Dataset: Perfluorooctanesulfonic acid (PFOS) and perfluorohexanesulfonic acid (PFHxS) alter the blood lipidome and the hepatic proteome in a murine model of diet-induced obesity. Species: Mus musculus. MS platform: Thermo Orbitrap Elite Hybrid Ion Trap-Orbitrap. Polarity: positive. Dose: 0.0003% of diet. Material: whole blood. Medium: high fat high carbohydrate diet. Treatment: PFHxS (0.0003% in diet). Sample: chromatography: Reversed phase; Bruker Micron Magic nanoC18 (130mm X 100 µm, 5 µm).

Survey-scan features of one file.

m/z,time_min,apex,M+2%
635.651,45.00,1.1e3,-
428.511,45.00,9.7e2,-
354.816,45.00,9.2e2,-
715.087,45.00,9.2e2,-
1075.305,45.00,8.5e2,-
983.255,45.00,7.9e2,-
428.538,45.00,7.9e2,-
679.172,45.00,7.8e2,-
485.114,45.00,6.7e2,-
494.049,45.07,7.5e2,-
1221.344,45.11,9.5e2,-
537.966,45.11,7.5e2,-
429.493,45.11,7.0e2,-
355.527,45.13,8.4e2,-
428.573,45.13,8.1e2,-
354.699,45.18,8.0e2,-
639.627,45.23,3.9e3,-
778.210,45.23,2.4e3,-
354.807,45.23,2.0e3,-
428.739,45.23,1.9e3,-
374.103,45.23,1.8e3,-
429.445,45.23,1.4e3,-
875.178,45.23,1.3e3,-
355.507,45.23,1.3e3,-
641.087,45.23,9.8e2,-
429.736,45.23,9.5e2,-
428.503,45.23,9.3e2,-
447.081,45.23,8.6e2,-
384.042,45.23,8.5e2,-
375.102,45.23,8.3e2,-
573.146,45.23,8.1e2,-
785.586,45.23,6.6e2,-
689.156,45.28,8.1e3,-
857.184,45.28,4.5e3,61
1077.261,45.28,2.5e3,-
628.512,45.28,2.4e3,-
446.083,45.28,1.5e3,-
355.338,45.28,1.5e3,-
429.601,45.28,1.4e3,-
355.455,45.28,1.4e3,-
354.645,45.28,1.1e3,-
355.478,45.28,1.1e3,-
1220.343,45.28,1.1e3,-
1074.305,45.28,9.9e2,-
384.334,45.28,9.7e2,-
428.729,45.28,9.6e2,-
721.201,45.28,9.4e2,-
837.194,45.28,8.8e2,-
754.173,45.28,8.7e2,-
517.050,45.28,8.6e2,-
827.191,45.28,8.5e2,-
1299.317,45.28,8.4e2,-
1172.254,45.28,8.0e2,-
367.299,45.28,7.9e2,-
760.199,45.28,7.8e2,-
411.096,45.28,6.9e2,-
428.430,45.35,7.6e2,-
429.588,45.35,7.2e2,-
677.174,45.40,2.3e3,33
513.142,45.40,2.1e3,-
931.201,45.40,1.5e3,81
695.112,45.40,1.1e3,-
1080.259,45.40,1.1e3,-
571.184,45.40,1.0e3,-
354.719,45.40,9.0e2,-
428.625,45.40,8.5e2,-
365.320,45.40,8.1e2,-
355.417,45.40,7.8e2,-
730.140,45.40,7.7e2,-
527.158,45.45,2.9e3,-
562.142,45.45,2.4e3,35
619.133,45.45,1.3e3,-
1024.215,45.45,1.2e3,-
617.117,45.45,1.1e3,-
765.155,45.45,1.1e3,-
541.174,45.45,1.0e3,-
768.135,45.45,9.4e2,-
459.081,45.45,6.8e2,-
543.134,45.51,3.3e3,24
484.133,45.56,2.1e3,-
370.085,45.74,3.1e3,-
1147.325,45.74,2.7e3,-
473.023,45.74,1.4e3,-
429.463,45.74,1.3e3,-
370.355,45.74,1.3e3,-
355.360,45.74,1.1e3,-
354.777,45.74,1.0e3,-
368.425,45.74,9.4e2,-
559.131,45.74,8.9e2,-
354.694,45.74,8.8e2,-
751.194,45.74,8.5e2,-
534.968,45.82,1.2e4,-
593.155,45.82,1.1e4,-
483.132,45.82,1.1e4,26
653.123,45.82,1.1e4,42
624.039,45.82,9.4e3,-
711.110,45.82,9.3e3,41
411.133,45.82,8.1e3,-
375.095,45.82,7.7e3,-
463.130,45.82,7.7e3,-
